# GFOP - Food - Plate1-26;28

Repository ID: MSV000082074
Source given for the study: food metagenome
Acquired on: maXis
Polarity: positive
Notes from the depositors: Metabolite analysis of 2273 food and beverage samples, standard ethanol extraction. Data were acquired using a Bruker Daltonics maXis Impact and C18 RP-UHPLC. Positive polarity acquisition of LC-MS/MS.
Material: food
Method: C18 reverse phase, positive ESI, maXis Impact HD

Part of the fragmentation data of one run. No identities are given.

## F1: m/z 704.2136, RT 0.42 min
++++ [> 70 %] at m/z 365.105.
++ [10–30 %] at m/z 281.070, 362.097.
+ [≤ 10 %] at m/z 127.038, 145.050, 163.060, 185.043, 191.039, 200.044, 203.053, 209.049, 272.064, 363.103, 366.108.

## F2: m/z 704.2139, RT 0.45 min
++++ [> 70 %] at m/z 365.106.
++ [10–30 %] at m/z 281.070, 362.096.
+ [≤ 10 %] at m/z 127.039, 145.049, 163.061, 185.043, 191.040, 200.044, 203.052, 209.049, 272.065, 366.109, 441.092.

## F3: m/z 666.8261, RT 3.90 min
++++ [> 70 %] at m/z 622.030.
++ [10–30 %] at m/z 102.056, 129.102, 472.320, 623.034, 666.827.
+ [≤ 10 %] at m/z 174.058, 186.124, 540.011, 587.354, 658.326.

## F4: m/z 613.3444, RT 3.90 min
++++ [> 70 %] at m/z 613.341.
++ [10–30 %] at m/z 137.058, 163.075, 327.159.
+ [≤ 10 %] at m/z 127.040, 133.063, 138.062, 145.050, 151.075, 159.029, 189.089, 203.107, 295.134, 328.160.

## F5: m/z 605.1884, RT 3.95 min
++++ [> 70 %] at m/z 161.060.
++ [10–30 %] at m/z 131.049, 133.065, 151.040, 162.063.
+ [≤ 10 %] at m/z 132.053, 143.057, 152.044, 178.062, 195.067, 215.072, 219.101, 293.178, 339.122.

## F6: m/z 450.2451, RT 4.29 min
++++ [> 70 %] at m/z 450.244.
++ [10–30 %] at m/z 447.238, 447.737.
+ [≤ 10 %] at m/z 133.086, 144.079, 177.114, 218.096.

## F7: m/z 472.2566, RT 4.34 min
++++ [> 70 %] at m/z 472.257.
++ [10–30 %] at m/z 469.245, 469.749.
+ [≤ 10 %] at m/z 89.062, 133.088, 335.097, 470.247.

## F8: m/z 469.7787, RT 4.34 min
++++ [> 70 %] at m/z 133.087, 335.098.
+++ [30–70 %] at m/z 177.115.

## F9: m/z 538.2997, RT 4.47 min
++++ [> 70 %] at m/z 538.297.
+ [≤ 10 %] at m/z 133.085, 535.287.

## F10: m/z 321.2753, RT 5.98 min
++++ [> 70 %] at m/z 209.150.
++ [10–30 %] at m/z 210.153, 321.273.
+ [≤ 10 %] at m/z 127.075, 139.071.

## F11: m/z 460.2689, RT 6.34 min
++++ [> 70 %] at m/z 291.101.
+++ [30–70 %] at m/z 119.085, 137.059, 161.059, 231.080, 292.107.
++ [10–30 %] at m/z 121.028, 135.079, 199.074, 259.074, 260.081, 263.106, 276.078, 323.125.

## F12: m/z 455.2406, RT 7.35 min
++++ [> 70 %] at m/z 355.188.
++ [10–30 %] at m/z 145.101, 356.192.
+ [≤ 10 %] at m/z 119.084, 131.085, 165.089, 173.097, 173.131, 187.147, 197.134, 205.160, 206.162, 215.143, 216.153.

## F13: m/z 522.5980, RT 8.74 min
++++ [> 70 %] at m/z 522.595.
+ [≤ 10 %] at m/z 381.330.

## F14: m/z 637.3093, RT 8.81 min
++++ [> 70 %] at m/z 581.243.
+++ [30–70 %] at m/z 393.087, 582.243, 637.303.
++ [10–30 %] at m/z 337.024, 513.354, 525.180.
+ [≤ 10 %] at m/z 148.993, 239.043, 394.087, 491.378, 514.359, 526.188, 583.250.

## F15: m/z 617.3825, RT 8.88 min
++++ [> 70 %] at m/z 491.374, 540.006.
+++ [30–70 %] at m/z 492.378, 558.017.
++ [10–30 %] at m/z 109.100, 155.107, 173.119, 229.144, 393.965, 413.977, 415.971, 455.985, 475.993, 477.988.

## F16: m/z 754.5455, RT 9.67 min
++++ [> 70 %] at m/z 754.545.
+ [≤ 10 %] at m/z 183.041, 184.072, 313.272, 317.248, 318.252, 373.272, 374.279, 391.280, 573.490, 574.485, 625.522, 629.516, 630.520.

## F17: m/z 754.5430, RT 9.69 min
++++ [> 70 %] at m/z 754.545.
+ [≤ 10 %] at m/z 183.044, 184.072, 313.272, 317.246, 318.253, 373.272, 391.294, 573.490, 574.492, 625.520, 629.516, 630.517, 751.502.

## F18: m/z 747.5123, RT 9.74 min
++++ [> 70 %] at m/z 575.503.
+++ [30–70 %] at m/z 576.507.
++ [10–30 %] at m/z 148.998, 621.481.
+ [≤ 10 %] at m/z 239.238, 263.237, 313.273, 337.278, 573.491, 577.513, 599.505, 622.490, 625.522, 745.472.

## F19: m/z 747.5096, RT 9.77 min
++++ [> 70 %] at m/z 575.503.
+++ [30–70 %] at m/z 576.508.
++ [10–30 %] at m/z 148.997, 621.486.
+ [≤ 10 %] at m/z 263.236, 313.273, 335.256, 337.274, 573.486, 577.511, 599.506, 619.475, 622.491, 744.467.

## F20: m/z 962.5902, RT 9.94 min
++++ [> 70 %] at m/z 962.590.
+ [≤ 10 %] at m/z 335.257, 337.276, 681.346, 682.355, 683.363, 684.369.

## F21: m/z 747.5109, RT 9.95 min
++++ [> 70 %] at m/z 575.503.
+++ [30–70 %] at m/z 148.997, 576.508, 621.485.
++ [10–30 %] at m/z 117.091, 561.487, 573.490, 574.489, 599.506, 622.489.
+ [≤ 10 %] at m/z 337.273, 447.295, 625.523, 745.484.

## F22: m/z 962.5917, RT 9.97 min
++++ [> 70 %] at m/z 962.591.
+ [≤ 10 %] at m/z 337.269, 681.345, 682.352, 683.363, 684.366, 799.532.

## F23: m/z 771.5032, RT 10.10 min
++++ [> 70 %] at m/z 771.503.
++ [10–30 %] at m/z 195.003, 493.276.
+ [≤ 10 %] at m/z 184.072, 309.243, 494.281, 495.285, 519.295, 520.298, 575.506, 576.505, 587.507, 597.484, 769.499.

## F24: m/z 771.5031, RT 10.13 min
++++ [> 70 %] at m/z 771.503.
++ [10–30 %] at m/z 195.003, 493.279.
+ [≤ 10 %] at m/z 309.241, 491.262, 494.280, 519.293, 520.289, 521.306, 575.503, 576.503, 587.504, 597.492, 769.493.

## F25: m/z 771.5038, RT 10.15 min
++++ [> 70 %] at m/z 195.003.
+++ [30–70 %] at m/z 771.502.
++ [10–30 %] at m/z 335.257, 575.505, 769.496.
+ [≤ 10 %] at m/z 184.073, 389.258, 493.283, 576.509, 587.503, 597.481, 598.483, 599.500, 613.478.

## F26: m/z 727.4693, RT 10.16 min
++++ [> 70 %] at m/z 599.503.
+++ [30–70 %] at m/z 600.506, 727.471.
+ [≤ 10 %] at m/z 95.086, 135.117, 155.011, 183.041, 201.053, 263.236, 337.275, 339.288, 587.503, 598.488, 601.508.

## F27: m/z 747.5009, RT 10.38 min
++++ [> 70 %] at m/z 575.504.
+++ [30–70 %] at m/z 148.997, 576.507, 621.484, 747.493.
++ [10–30 %] at m/z 313.273, 573.485, 599.502, 622.490, 744.468, 745.477.
+ [≤ 10 %] at m/z 239.237, 600.507, 625.523.

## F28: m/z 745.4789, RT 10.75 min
++++ [> 70 %] at m/z 148.997.
+++ [30–70 %] at m/z 619.470, 745.482.
++ [10–30 %] at m/z 465.239, 573.488, 575.506, 597.489, 599.503, 600.513, 601.510, 620.475, 621.488, 622.488.
+ [≤ 10 %] at m/z 598.495.

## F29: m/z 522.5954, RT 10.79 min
++++ [> 70 %] at m/z 522.597.
+ [≤ 10 %] at m/z 521.302.

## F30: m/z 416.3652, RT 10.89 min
++++ [> 70 %] at m/z 151.074.
+++ [30–70 %] at m/z 150.068, 416.367.
++ [10–30 %] at m/z 191.106.
+ [≤ 10 %] at m/z 122.073, 123.081, 135.081, 149.096, 152.081, 163.076, 177.091, 373.301.

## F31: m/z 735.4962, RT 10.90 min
++++ [> 70 %] at m/z 599.504.
+++ [30–70 %] at m/z 148.997, 609.488, 735.495.
++ [10–30 %] at m/z 587.506, 610.487, 613.523.
+ [≤ 10 %] at m/z 263.238, 306.279, 337.274, 588.507, 597.489, 600.510, 614.520.

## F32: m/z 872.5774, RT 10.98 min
++++ [> 70 %] at m/z 872.575.
++ [10–30 %] at m/z 593.278.
+ [≤ 10 %] at m/z 200.124, 359.204, 417.245, 475.292, 533.257, 533.332, 591.377, 592.258, 594.277, 707.459, 765.493, 823.543.

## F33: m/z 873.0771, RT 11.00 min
++++ [> 70 %] at m/z 873.079.
++ [10–30 %] at m/z 593.275, 871.576.
+ [≤ 10 %] at m/z 87.046, 417.240, 533.255, 533.334, 534.266, 591.371, 592.268, 594.282, 707.451, 870.569, 871.486.

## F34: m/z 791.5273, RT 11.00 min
++++ [> 70 %] at m/z 791.529.
++ [10–30 %] at m/z 789.546.
+ [≤ 10 %] at m/z 233.151, 329.251, 331.259, 335.259, 385.275, 387.294, 511.287, 535.286, 536.284, 575.496, 587.494, 665.511.

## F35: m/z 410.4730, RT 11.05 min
++++ [> 70 %] at m/z 410.472.
++ [10–30 %] at m/z 408.419.
+ [≤ 10 %] at m/z 85.102, 156.139, 186.222, 214.255, 242.289.

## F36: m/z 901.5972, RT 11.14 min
++++ [> 70 %] at m/z 901.600.
+ [≤ 10 %] at m/z 87.045, 157.121, 200.120, 417.251, 475.291, 533.332, 591.370, 649.417, 650.416, 765.500, 823.542, 899.130, 899.623.

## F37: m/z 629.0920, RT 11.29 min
++++ [> 70 %] at m/z 629.092.
+ [≤ 10 %] at m/z 389.245.

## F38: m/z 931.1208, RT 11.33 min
++++ [> 70 %] at m/z 931.121.
+ [≤ 10 %] at m/z 417.245, 475.290, 533.331, 591.372, 649.408, 650.415, 707.451, 708.455, 765.511, 823.537, 928.133, 928.651, 929.149.

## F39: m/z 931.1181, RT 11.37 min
++++ [> 70 %] at m/z 931.119.
+ [≤ 10 %] at m/z 157.121, 203.131, 359.196, 475.290, 533.332, 591.376, 649.414, 650.402, 707.463, 765.493, 823.533, 928.641, 929.137.

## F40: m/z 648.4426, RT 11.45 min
++++ [> 70 %] at m/z 648.442.
++ [10–30 %] at m/z 337.106.
+ [≤ 10 %] at m/z 389.252, 505.334, 563.368, 645.440.

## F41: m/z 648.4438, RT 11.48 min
++++ [> 70 %] at m/z 648.440.
+ [≤ 10 %] at m/z 117.090, 337.103, 371.244, 438.287.

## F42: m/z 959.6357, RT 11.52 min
++++ [> 70 %] at m/z 959.639.
+ [≤ 10 %] at m/z 87.047, 200.124, 341.192, 476.294, 533.327, 591.375, 649.417, 707.448, 765.497, 766.488, 881.588, 957.153, 957.667.

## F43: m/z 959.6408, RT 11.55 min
++++ [> 70 %] at m/z 959.640.
+ [≤ 10 %] at m/z 157.121, 200.121, 359.204, 417.250, 475.288, 533.333, 591.369, 649.419, 707.439, 765.500, 823.530, 957.174, 957.665.

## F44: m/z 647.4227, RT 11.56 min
++++ [> 70 %] at m/z 647.425.
++ [10–30 %] at m/z 337.104.
+ [≤ 10 %] at m/z 115.965, 438.276, 447.296, 621.416, 632.090, 632.426, 632.761, 644.573.

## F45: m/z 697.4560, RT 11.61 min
++++ [> 70 %] at m/z 575.504.
++ [10–30 %] at m/z 573.485, 576.506.
+ [≤ 10 %] at m/z 95.085, 109.100, 135.120, 148.998, 183.042, 239.236, 263.236, 313.276, 314.279, 337.272, 574.491.

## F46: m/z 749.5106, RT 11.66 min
++++ [> 70 %] at m/z 148.998.
+++ [30–70 %] at m/z 623.503, 746.480, 747.489, 749.513.
++ [10–30 %] at m/z 167.007, 575.505, 576.509, 599.507, 601.520, 621.479, 622.490, 624.504.
+ [≤ 10 %] at m/z 602.525.

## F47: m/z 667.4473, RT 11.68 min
++++ [> 70 %] at m/z 667.450.
+ [≤ 10 %] at m/z 117.088, 467.306, 510.562, 533.333, 651.430.

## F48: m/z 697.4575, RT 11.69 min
++++ [> 70 %] at m/z 575.503.
++ [10–30 %] at m/z 183.042, 313.270, 337.273, 573.485, 576.511.
+ [≤ 10 %] at m/z 155.010, 239.237, 263.237, 571.475, 574.504, 575.416, 639.498, 640.491.

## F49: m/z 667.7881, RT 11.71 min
++++ [> 70 %] at m/z 667.786.
+ [≤ 10 %] at m/z 438.284, 467.310, 651.435, 651.769, 665.540.

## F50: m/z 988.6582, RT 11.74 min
++++ [> 70 %] at m/z 988.661.
+ [≤ 10 %] at m/z 650.411, 881.582, 986.191, 986.694.

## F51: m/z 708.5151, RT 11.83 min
++++ [> 70 %] at m/z 551.330, 607.392, 663.455.
+++ [30–70 %] at m/z 495.268, 608.396, 664.457.
++ [10–30 %] at m/z 439.204, 496.269, 552.334, 665.462.
+ [≤ 10 %] at m/z 497.267, 553.337, 609.398, 705.460.

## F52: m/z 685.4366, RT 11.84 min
++++ [> 70 %] at m/z 685.437.

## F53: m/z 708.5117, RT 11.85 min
++++ [> 70 %] at m/z 551.329, 607.392, 663.456.
+++ [30–70 %] at m/z 495.266, 552.332, 608.396, 664.459.
++ [10–30 %] at m/z 439.205, 496.269.
+ [≤ 10 %] at m/z 440.203, 497.268, 553.335, 609.399, 665.464.

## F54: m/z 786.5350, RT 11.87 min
++++ [> 70 %] at m/z 124.087.
+++ [30–70 %] at m/z 125.083.
++ [10–30 %] at m/z 123.093, 187.037, 607.395.
+ [≤ 10 %] at m/z 126.085, 127.086, 495.263, 496.272, 551.328, 552.331, 608.399, 663.456, 664.457.

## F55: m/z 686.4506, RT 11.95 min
++++ [> 70 %] at m/z 686.448.
+ [≤ 10 %] at m/z 417.248, 443.277, 475.294, 533.332, 649.414, 652.098, 670.778, 671.119, 671.453.

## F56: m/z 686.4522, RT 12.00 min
++++ [> 70 %] at m/z 686.451.
+ [≤ 10 %] at m/z 149.081, 417.242, 423.253, 475.285, 481.302, 559.525, 615.496, 616.495, 670.789, 671.115, 683.440.

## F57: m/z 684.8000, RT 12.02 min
++++ [> 70 %] at m/z 615.498.
+++ [30–70 %] at m/z 616.501.
++ [10–30 %] at m/z 617.505.
+ [≤ 10 %] at m/z 90.978, 525.352, 533.325, 671.120, 671.456.

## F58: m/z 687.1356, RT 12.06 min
++++ [> 70 %] at m/z 687.136.
+++ [30–70 %] at m/z 685.440.
++ [10–30 %] at m/z 616.503.
+ [≤ 10 %] at m/z 409.273, 438.288, 533.336, 615.496, 617.514, 670.791, 671.445.

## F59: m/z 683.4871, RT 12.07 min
++++ [> 70 %] at m/z 615.498.
+++ [30–70 %] at m/z 616.503.
++ [10–30 %] at m/z 99.081, 438.283, 615.436, 617.505, 670.787, 671.110.

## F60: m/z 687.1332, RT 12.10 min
++++ [> 70 %] at m/z 687.136.
++ [10–30 %] at m/z 685.435.
+ [≤ 10 %] at m/z 467.306, 496.322, 671.125.

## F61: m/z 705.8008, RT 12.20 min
++++ [> 70 %] at m/z 705.799.
+++ [30–70 %] at m/z 641.510.
++ [10–30 %] at m/z 576.508, 642.512.
+ [≤ 10 %] at m/z 452.279, 481.308, 577.507, 687.477, 690.140, 690.464.

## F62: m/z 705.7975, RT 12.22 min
++++ [> 70 %] at m/z 705.801.
++ [10–30 %] at m/z 576.508, 641.508.
+ [≤ 10 %] at m/z 423.264, 475.290, 591.367, 642.514, 690.128, 690.794.

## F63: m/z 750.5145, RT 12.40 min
++++ [> 70 %] at m/z 148.996.
+++ [30–70 %] at m/z 623.502, 747.486, 750.517.
++ [10–30 %] at m/z 467.252, 601.519, 602.525, 624.499, 746.484, 748.496.
+ [≤ 10 %] at m/z 167.005, 189.088, 621.482, 625.508.

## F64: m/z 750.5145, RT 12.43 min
++++ [> 70 %] at m/z 148.997.
+++ [30–70 %] at m/z 623.503, 747.491, 750.515.
++ [10–30 %] at m/z 467.253, 601.518, 602.520, 621.484, 624.501, 748.493.
+ [≤ 10 %] at m/z 167.008, 263.239, 468.259, 746.487.

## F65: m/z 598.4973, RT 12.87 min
++++ [> 70 %] at m/z 246.223.
++ [10–30 %] at m/z 126.128, 189.162, 247.228, 598.504.
+ [≤ 10 %] at m/z 109.099, 159.115, 168.133, 580.486, 596.389, 596.610.

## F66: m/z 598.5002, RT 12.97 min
++++ [> 70 %] at m/z 246.221.
++ [10–30 %] at m/z 126.127, 189.164, 247.225, 598.499.
+ [≤ 10 %] at m/z 107.086, 109.102, 133.100, 147.117, 159.117, 164.142, 168.137, 190.165, 596.481.

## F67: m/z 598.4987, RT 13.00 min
++++ [> 70 %] at m/z 246.222.
++ [10–30 %] at m/z 126.128, 189.165, 247.224, 598.501.
+ [≤ 10 %] at m/z 109.102, 119.085, 121.101, 133.102, 145.104, 147.118, 168.140, 173.131, 580.488.
